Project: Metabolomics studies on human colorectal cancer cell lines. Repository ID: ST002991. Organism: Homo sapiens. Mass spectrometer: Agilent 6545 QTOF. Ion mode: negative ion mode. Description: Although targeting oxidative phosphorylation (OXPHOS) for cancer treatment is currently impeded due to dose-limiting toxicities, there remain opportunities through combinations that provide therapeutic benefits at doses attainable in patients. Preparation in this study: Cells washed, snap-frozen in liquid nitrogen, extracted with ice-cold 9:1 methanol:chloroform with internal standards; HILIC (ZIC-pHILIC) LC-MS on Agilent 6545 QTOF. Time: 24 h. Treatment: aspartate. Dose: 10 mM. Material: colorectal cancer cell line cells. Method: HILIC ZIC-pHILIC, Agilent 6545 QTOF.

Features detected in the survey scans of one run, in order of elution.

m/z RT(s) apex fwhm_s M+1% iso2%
412.113 1640 2.9e3 20 - -
312.548 1640 2.2e3 52 - -
545.844 1641 2.3e3 110 - -
198.969 1642 6.6e3 36 - -
468.867 1643 3.7e3 93 - -
196.909 1643 2.8e3 4 - -
426.579 1643 2.1e3 98 - -
274.912 1644 3.4e3 12 - -
467.892 1644 2.4e3 21 - -
335.042 1644 4.0e3 59 - -
326.036 1644 3.5e3 8 - -
564.855 1645 8.7e3 122 - -
293.894 1646 2.3e3 5 - -
510.901 1647 2.7e3 14 41 -
565.854 1647 2.4e3 114 - -
487.878 1648 5.9e3 114 - -
373.082 1648 2.5e3 108 - -
198.954 1648 9.9e3 36 - -
640.860 1648 3.6e3 14 - -
544.845 1650 5.8e3 108 - -
390.910 1650 2.4e3 5 - -
466.892 1650 6.8e3 27 - -
426.078 1650 4.2e3 34 - -
164.051 1651 5.1e3 189 - -
251.031 1652 3.6e3 84 - -
336.918 1652 3.4e3 9 34 -
451.077 1652 3.0e3 112 29 -
78.978 1652 2.7e3 37 - -
344.041 1653 5.5e3 7 - -
303.544 1653 3.0e3 51 - -
293.890 1653 2.9e3 5 - -
251.050 1653 2.2e3 9 - -
344.061 1654 3.6e3 5 - -
413.100 1654 3.5e3 69 - -
488.876 1654 2.9e3 148 - -
306.096 1654 2.6e3 59 - -
467.894 1654 2.4e3 6 - -
642.830 1654 2.9e3 103 - -
410.900 1655 4.2e3 162 - -
249.996 1655 2.6e3 9 - -
326.032 1656 3.6e3 37 - -
411.111 1656 1.0e4 18 - -
294.898 1656 2.2e3 30 - -
146.040 1657 4.1e3 291 - -
437.088 1658 2.7e3 24 - -
414.875 1659 2.7e3 28 - -
641.832 1659 3.1e3 98 - -
544.870 1659 2.9e3 9 - -
242.103 1659 2.5e3 74 - -
418.099 1661 2.5e3 13 - -
334.544 1661 3.7e3 45 - -
640.832 1662 6.7e3 109 - -
474.842 1662 3.1e3 42 38 -
474.864 1662 2.2e3 14 - -
306.076 1663 5.5e3 72 - -
238.145 1663 4.2e3 26 - -
251.031 1663 2.8e3 16 - -
344.042 1665 6.0e3 32 - -
189.047 1665 2.4e3 11 - -
413.098 1665 3.1e3 47 - -
344.062 1666 2.9e3 5 - -
233.039 1666 2.8e3 90 - -
224.020 1666 2.4e3 41 - -
251.034 1667 2.4e3 7 - -
191.036 1667 2.3e3 22 - -
603.986 1667 2.2e3 11 - -
240.160 1667 3.0e3 63 - -
156.960 1669 2.8e3 7 - -
391.092 1670 2.6e3 137 - -
288.948 1671 4.1e3 87 - -
293.910 1671 2.6e3 8 - -
418.098 1671 2.2e3 5 - -
96.990 1671 3.9e3 11 - -
188.093 1672 3.4e3 64 - -
326.035 1672 3.4e3 9 - -
335.901 1672 2.4e3 65 - -
352.869 1672 2.3e3 59 - -
337.899 1673 2.5e3 34 - -
344.062 1673 2.9e3 17 - -
325.540 1673 2.4e3 33 - -
238.128 1674 7.4e3 91 - -
326.031 1674 2.7e3 7 - -
208.934 1674 2.6e3 51 - -
436.109 1675 5.1e3 16 - -
366.925 1675 2.3e3 70 - -
234.940 1676 2.5e3 7 - -
352.861 1677 2.3e3 7 - -
426.078 1677 3.4e3 11 - -
147.029 1677 2.4e3 90 - -
189.032 1679 4.2e3 134 - -
253.017 1679 4.0e3 12 - -
138.935 1679 2.4e3 10 - -
418.098 1681 2.6e3 7 - -
240.142 1682 3.4e3 74 - -
489.066 1683 4.7e3 45 - -
238.146 1684 3.5e3 11 - -
335.039 1684 2.6e3 4 - -
239.157 1684 9.0e3 123 - -
489.089 1686 2.2e3 20 - -
156.947 1686 8.5e3 20 - -
